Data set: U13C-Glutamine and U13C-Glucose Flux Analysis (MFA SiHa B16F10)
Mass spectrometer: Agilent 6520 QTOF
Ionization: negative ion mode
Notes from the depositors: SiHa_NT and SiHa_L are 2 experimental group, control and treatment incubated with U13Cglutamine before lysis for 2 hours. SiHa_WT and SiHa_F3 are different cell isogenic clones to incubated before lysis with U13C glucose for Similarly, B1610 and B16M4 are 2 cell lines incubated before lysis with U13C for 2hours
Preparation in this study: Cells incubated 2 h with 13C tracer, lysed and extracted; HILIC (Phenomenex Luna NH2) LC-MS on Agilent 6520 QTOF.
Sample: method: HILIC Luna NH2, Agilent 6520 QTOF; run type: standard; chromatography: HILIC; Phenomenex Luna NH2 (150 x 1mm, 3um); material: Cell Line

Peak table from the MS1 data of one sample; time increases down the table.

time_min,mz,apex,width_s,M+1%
11.27,401.932,1.3e3,25,-
11.27,254.025,1.2e3,10,-
11.29,452.932,1.6e3,186,-
11.29,408.991,1.3e3,28,-
11.31,395.880,1.9e3,4,-
11.31,325.020,1.5e3,54,-
11.31,709.194,1.4e3,9,55
11.32,705.995,1.7e3,56,-
11.32,513.300,1.4e3,39,-
11.32,285.848,1.4e3,114,-
11.32,364.828,1.2e3,25,-
11.36,415.828,2.0e3,52,-
11.36,256.873,1.3e3,16,-
11.37,311.164,1.5e3,5,-
11.37,416.830,1.3e3,8,-
11.39,498.303,1.2e3,24,-
11.39,156.944,1.1e3,9,-
11.39,408.989,1.1e3,8,-
11.41,211.067,1.1e3,53,-
11.42,743.144,1.1e3,87,-
11.44,649.216,1.6e3,10,65
11.44,408.995,1.2e3,8,-
11.46,258.923,1.6e3,13,-
11.46,709.187,1.2e3,17,-
11.47,451.935,2.0e3,97,-
11.47,311.996,1.3e3,9,-
11.47,631.747,1.2e3,17,-
11.49,295.161,1.7e3,9,-
11.49,373.959,1.5e3,11,-
11.51,196.994,1.7e3,47,-
11.51,254.026,1.1e3,5,-
11.52,346.020,2.1e3,31,-
11.52,456.838,1.9e3,31,-
11.52,242.105,1.8e3,60,-
11.52,395.884,1.7e3,19,-
11.52,510.897,1.5e3,110,-
11.52,509.813,1.4e3,19,-
11.52,330.015,1.3e3,31,-
11.52,318.916,1.2e3,6,-
11.52,671.706,1.1e3,39,-
11.54,588.259,1.2e3,65,-
11.56,373.045,1.3e3,6,-
11.56,487.280,1.2e3,10,-
11.56,573.243,1.2e3,15,-
11.57,534.815,2.6e3,12,-
11.57,314.902,1.1e3,12,-
11.59,806.994,1.7e3,89,-
11.59,356.858,1.7e3,48,-
11.61,338.897,1.9e3,84,-
11.61,535.812,1.7e3,44,-
11.61,958.980,1.7e3,75,-
11.61,278.933,1.2e3,11,-
11.61,1016.001,1.1e3,52,-
11.62,317.927,1.4e3,70,-
11.62,257.957,1.3e3,19,-
11.62,688.715,1.3e3,37,-
11.62,423.993,1.2e3,45,-
11.64,314.987,2.3e3,39,-
11.64,454.872,1.4e3,38,-
11.64,406.985,1.2e3,18,-
11.66,501.771,2.4e3,108,-
11.66,416.823,1.5e3,52,-
11.66,671.707,1.1e3,14,-
11.67,497.315,2.1e3,14,-
11.67,408.993,1.4e3,23,-
11.67,624.209,1.4e3,83,-
11.67,379.252,1.3e3,23,-
11.69,343.941,1.2e3,75,-
11.69,373.050,1.2e3,8,-
11.69,554.769,1.2e3,26,-
11.69,631.744,1.2e3,14,-
11.69,374.951,1.1e3,12,-
11.71,254.023,1.3e3,169,-
11.72,331.854,1.6e3,49,-
11.74,433.834,2.5e3,59,-
11.74,271.887,2.2e3,74,28
11.74,196.994,1.7e3,27,-
11.74,332.995,1.3e3,33,-
11.74,536.809,1.3e3,55,-
11.74,427.005,1.1e3,11,-
11.76,311.997,1.5e3,28,-
11.76,511.280,1.3e3,25,-
11.76,227.898,1.2e3,14,-
11.77,441.804,2.8e3,118,-
11.77,257.961,1.3e3,18,-
11.77,373.951,1.3e3,16,-
11.77,131.082,1.3e3,19,-
11.77,511.284,1.1e3,7,-
11.77,487.282,1.1e3,22,-
11.79,497.308,2.1e3,8,-
11.79,398.865,1.7e3,28,-
11.79,510.812,1.6e3,54,-
11.79,347.014,1.4e3,26,-
11.79,399.839,1.1e3,16,-
11.81,174.088,1.5e3,18,-
11.81,416.829,1.4e3,9,-
11.81,958.989,1.2e3,9,-
11.84,683.175,2.0e3,258,-
11.84,258.926,1.9e3,13,-
11.84,286.915,1.8e3,12,-
11.84,705.998,1.4e3,17,-
11.84,235.923,1.3e3,39,-
11.84,289.062,1.2e3,13,-
11.86,339.885,1.4e3,12,-
11.86,330.017,1.2e3,10,-
11.87,405.984,1.6e3,55,-
11.87,407.994,1.1e3,44,-
11.91,416.822,1.6e3,5,-
11.91,235.921,1.4e3,24,-
11.91,373.048,1.3e3,35,-
11.92,256.873,1.6e3,25,-
11.94,295.161,1.3e3,17,-
11.94,413.055,1.3e3,15,-
11.96,395.880,1.8e3,25,-
11.97,454.869,1.7e3,29,-
11.97,349.030,1.3e3,23,-
11.99,364.825,1.3e3,52,-
12.01,808.650,1.2e3,57,-
12.01,442.803,1.2e3,65,-
12.02,268.087,3.1e3,152,-
12.02,631.215,1.4e3,81,-
12.02,547.235,1.4e3,8,-
12.04,509.813,1.6e3,30,-
12.04,631.208,1.2e3,12,-
12.04,257.956,1.1e3,5,-
12.06,456.842,1.7e3,10,-
12.06,377.276,1.2e3,26,-
12.07,266.150,1.8e3,11,-
12.07,485.262,1.6e3,71,-
12.07,806.986,1.5e3,11,-
12.07,727.998,1.3e3,78,-
12.07,361.949,1.1e3,11,-
12.09,429.204,1.8e3,28,-
12.09,416.827,1.4e3,9,-
12.11,1001.931,2.4e3,7,-
12.11,482.959,2.2e3,182,-
12.11,406.980,1.2e3,85,-
12.11,533.816,1.1e3,56,-
12.12,423.792,1.8e3,8,-
12.12,649.220,1.8e3,69,52
12.12,535.806,1.5e3,11,-
12.12,413.042,1.3e3,7,-
12.14,334.851,2.2e3,78,-
12.14,280.367,1.3e3,60,-
12.16,313.902,2.5e3,75,-
12.16,389.983,1.5e3,30,-
12.16,472.295,1.2e3,17,-
12.16,358.010,1.1e3,58,-
12.17,456.835,2.0e3,21,-
12.17,482.957,1.8e3,14,-
12.17,605.202,1.5e3,65,-
12.17,631.741,1.5e3,15,-
12.17,303.860,1.2e3,43,-
12.17,318.913,1.2e3,20,-
12.19,351.223,1.3e3,47,-
12.21,572.250,1.2e3,38,-
12.22,572.245,1.1e3,12,-
12.24,239.915,2.4e3,105,27
12.24,709.192,1.2e3,54,-
12.24,401.932,1.2e3,82,-
12.26,314.987,2.3e3,152,-
12.26,286.915,2.0e3,14,-
12.26,373.953,1.5e3,23,-
12.26,547.223,1.2e3,17,-
12.26,750.689,1.2e3,12,-
12.27,296.889,2.3e3,47,-
12.27,339.882,1.5e3,21,-
12.27,399.840,1.4e3,7,-
12.27,457.231,1.2e3,28,-
12.27,318.919,1.2e3,14,-
12.27,227.898,1.2e3,24,-
12.29,454.872,1.9e3,68,-
12.29,196.994,1.9e3,46,-
12.29,278.929,1.3e3,46,-
12.29,257.955,1.1e3,15,-
12.31,255.233,2.1e3,20,-
12.31,808.643,1.3e3,17,74
12.31,332.999,1.3e3,43,-
12.31,502.772,1.3e3,57,-
12.31,365.825,1.2e3,66,-
12.36,672.718,1.7e3,32,43
12.37,688.717,1.7e3,43,-
12.37,434.834,1.7e3,12,-
12.37,472.302,1.1e3,17,-
12.39,588.265,1.2e3,11,-
12.42,504.818,2.0e3,59,-
12.44,476.843,1.8e3,45,-
12.44,242.107,1.6e3,27,-
12.46,356.857,2.0e3,30,-
12.46,314.904,1.6e3,38,-
12.46,407.286,1.3e3,10,-
12.47,997.023,2.6e3,119,-
12.47,958.982,1.3e3,44,-
12.49,1001.927,2.7e3,107,-
12.49,258.934,1.9e3,8,-
12.49,285.049,1.9e3,32,-
12.49,491.009,1.1e3,10,-
12.49,855.982,1.1e3,54,-
12.51,255.234,1.8e3,46,-
12.51,416.828,1.6e3,19,-
